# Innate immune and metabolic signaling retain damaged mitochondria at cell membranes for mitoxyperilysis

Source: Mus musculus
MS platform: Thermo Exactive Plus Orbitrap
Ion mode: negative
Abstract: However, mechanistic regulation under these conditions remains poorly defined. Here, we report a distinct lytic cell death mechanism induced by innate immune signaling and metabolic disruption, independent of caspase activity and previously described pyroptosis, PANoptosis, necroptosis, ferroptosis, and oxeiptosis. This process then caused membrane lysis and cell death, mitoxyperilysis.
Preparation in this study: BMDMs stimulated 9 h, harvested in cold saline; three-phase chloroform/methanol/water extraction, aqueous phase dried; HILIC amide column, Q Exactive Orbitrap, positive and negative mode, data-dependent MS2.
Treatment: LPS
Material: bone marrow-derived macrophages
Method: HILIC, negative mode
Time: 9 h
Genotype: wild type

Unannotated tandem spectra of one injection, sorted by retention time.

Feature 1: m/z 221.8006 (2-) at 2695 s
dominant (20-100%): 123.9022 | intermediate (5-20%): 221.8006

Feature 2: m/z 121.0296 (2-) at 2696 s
dominant (20-100%): 121.0296 | minor (0-5%): 78.9666	93.0345	134.6693	76.1517	87.7271	110.0973	136.7362	61.2702	60.8017

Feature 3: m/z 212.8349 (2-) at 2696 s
dominant (20-100%): 114.9364	123.9022 | intermediate (5-20%): 212.8349

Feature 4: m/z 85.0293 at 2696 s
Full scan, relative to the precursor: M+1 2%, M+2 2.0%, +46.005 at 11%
dominant (20-100%): 85.0294 | intermediate (5-20%): 68.9558	81.9595	69.9561	80.0331	54.0270

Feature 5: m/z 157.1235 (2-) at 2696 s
dominant (20-100%): 157.1235	112.9226 | intermediate (5-20%): 57.9751 | minor (0-5%): 97.0659	113.0609	113.0972	59.0134	141.8906	91.6331	162.9799

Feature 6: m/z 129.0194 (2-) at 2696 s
dominant (20-100%): 85.0293	59.0133 | intermediate (5-20%): 57.0340	85.0658	111.0452	129.0194 | minor (0-5%): 109.6065	143.2735	107.2006	59.8276

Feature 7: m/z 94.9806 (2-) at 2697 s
dominant (20-100%): 76.9697	94.9806 | intermediate (5-20%): 67.0297

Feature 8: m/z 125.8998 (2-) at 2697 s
dominant (20-100%): 125.8999 | intermediate (5-20%): 125.9290

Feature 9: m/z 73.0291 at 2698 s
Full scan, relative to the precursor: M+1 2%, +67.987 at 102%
dominant (20-100%): 73.0291 | minor (0-5%): 56.9126

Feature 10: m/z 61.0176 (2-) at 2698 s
dominant (20-100%): 61.0176 | minor (0-5%): 61.9878

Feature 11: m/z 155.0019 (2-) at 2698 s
dominant (20-100%): 139.8925	113.0610	59.0133	174.0887	91.6323	101.8019	55.0461	52.7890	105.6395	115.2770

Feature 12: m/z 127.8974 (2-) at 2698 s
dominant (20-100%): 127.8974 | minor (0-5%): 86.0246	132.4205	124.1921	58.0293	80.6658	62.4950	78.1155	51.4097	113.2692

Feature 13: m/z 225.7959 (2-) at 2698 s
dominant (20-100%): 125.8999	123.9021	127.8975	225.7961

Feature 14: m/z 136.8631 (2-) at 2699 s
dominant (20-100%): 136.8630 | intermediate (5-20%): 59.0133	92.9771	93.0345 | minor (0-5%): 94.9807	79.9569	119.0169	140.1100	130.3538	84.1636

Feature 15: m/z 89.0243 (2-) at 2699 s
dominant (20-100%): 89.0243 | intermediate (5-20%): 91.6332 | minor (0-5%): 59.0133	87.0084	106.0790	58.9150	78.5781	51.6799	57.7031	71.6977

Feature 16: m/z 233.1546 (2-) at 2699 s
dominant (20-100%): 233.1548 | intermediate (5-20%): 141.0017	59.0133 | minor (0-5%): 108.0216	214.9146	225.8212	63.8804	143.7195	116.5505	86.4865

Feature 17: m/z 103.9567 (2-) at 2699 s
dominant (20-100%): 103.9567 | minor (0-5%): 120.9720	74.1676	110.7445	64.4973	111.3564	63.3713	55.7897	58.6137	56.3490

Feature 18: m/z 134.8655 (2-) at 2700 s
dominant (20-100%): 134.8655 | minor (0-5%): 135.0450	135.0503	134.8948	135.0312

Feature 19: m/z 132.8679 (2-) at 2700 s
dominant (20-100%): 132.8680 | minor (0-5%): 91.6320	115.0040
